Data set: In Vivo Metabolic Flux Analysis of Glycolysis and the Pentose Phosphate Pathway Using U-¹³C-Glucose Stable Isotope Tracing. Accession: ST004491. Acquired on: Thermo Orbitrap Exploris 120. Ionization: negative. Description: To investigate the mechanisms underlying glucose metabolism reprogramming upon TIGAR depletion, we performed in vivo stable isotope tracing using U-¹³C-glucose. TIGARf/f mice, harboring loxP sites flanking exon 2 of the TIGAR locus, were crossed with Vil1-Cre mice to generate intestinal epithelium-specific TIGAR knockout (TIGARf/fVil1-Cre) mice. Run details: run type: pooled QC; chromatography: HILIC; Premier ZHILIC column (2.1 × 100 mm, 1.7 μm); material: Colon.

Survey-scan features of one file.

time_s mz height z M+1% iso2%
315 651.141 3.5e5 - - -
315 443.986 3.0e5 - - -
315 461.997 2.8e5 - - -
315 129.019 1.4e6 - - -
315 194.906 1.2e6 - - -
315 146.046 9.2e5 - - -
315 168.989 5.6e5 - - -
315 231.099 5.1e5 - - -
315 245.971 4.7e5 - - -
315 134.895 3.3e5 - - -
315 712.289 3.2e5 - - -
316 234.976 1.6e6 1 8 43
316 195.051 2.4e6 - - -
316 178.884 1.9e6 - - -
316 71.014 8.0e5 - - -
317 969.185 9.5e5 1 39 18
317 1009.165 8.9e5 1 33 -
317 335.075 6.9e5 1 10 -
317 188.962 4.2e5 - - -
317 719.019 3.2e5 1 40 -
317 562.036 2.8e5 - - -
317 808.119 2.0e6 1 30 8
317 87.009 1.4e6 - - -
317 89.024 1.3e6 - - -
317 425.081 1.0e6 1 16 9
317 432.576 6.9e5 2 32 -
317 460.025 3.7e5 - - -
317 615.154 3.3e5 - - -
317 684.084 3.3e5 1 53 -
317 124.007 2.9e5 - - -
317 744.105 2.7e5 - - -
317 232.083 9.0e5 - - -
317 73.567 7.6e5 - - -
317 993.656 6.3e5 2 80 -
317 662.604 3.6e5 - - -
317 86.011 3.5e5 - - -
317 601.078 2.8e5 2 37 -
318 71.014 1.7e6 - - -
318 179.056 1.4e6 1 7 -
318 222.978 1.2e6 - - -
318 812.050 3.3e5 - - -
318 80.963 3.2e5 - - -
318 190.952 2.6e6 - - -
318 197.895 1.5e6 - - -
318 218.067 1.2e6 - - -
318 165.040 9.6e5 - - -
318 175.025 8.0e5 - - -
318 194.900 7.0e5 - - -
318 652.046 6.4e5 1 26 -
318 180.900 4.3e5 - - -
318 796.076 8.1e5 1 41 -
318 376.926 7.9e5 - - -
318 211.911 7.1e5 1 12 -
318 173.009 6.2e5 - - -
318 179.884 5.0e5 - - -
318 198.893 3.9e5 - - -
318 943.004 3.8e5 - - -
318 379.136 3.6e5 - - -
318 208.916 3.1e5 - - -
318 176.890 2.9e5 - - -
318 265.934 2.8e5 - - -
318 330.077 2.7e5 - - -
318 225.062 2.1e6 - - -
318 87.009 1.8e6 - - -
318 253.050 1.2e6 - - -
318 304.079 8.9e5 - - -
318 321.130 6.2e5 - - -
318 96.970 5.3e5 - - -
318 831.137 4.4e5 - - -
318 342.911 4.1e5 - - -
319 282.038 2.3e6 1 17 -
319 129.019 1.6e6 - - -
319 101.024 6.1e5 - - -
319 865.074 5.2e5 - - -
319 244.974 3.0e5 - - -
319 209.030 2.8e5 - - -
319 217.083 2.7e5 - - -
319 188.963 2.2e6 - - -
319 809.155 1.7e6 1 32 15
319 147.043 1.3e6 - - -
319 351.014 1.3e6 - - -
319 281.984 1.2e6 - - -
319 165.040 1.0e6 - - -
319 165.960 9.7e5 - - -
319 261.987 8.4e5 - - -
319 314.956 5.9e5 - - -
319 243.976 5.7e5 - - -
319 204.051 4.2e5 - - -
319 280.020 3.4e5 - - -
319 306.029 2.9e5 - - -
319 349.019 2.6e6 - - -
319 350.016 2.6e6 - - -
319 100.934 2.1e6 - - -
319 866.073 7.5e5 1 46 -
319 200.056 7.5e5 - - -
319 446.142 6.3e5 - - -
319 331.055 5.3e5 - - -
319 735.177 5.0e5 - - -
319 678.820 3.5e5 - - -
319 266.940 3.1e5 - - -
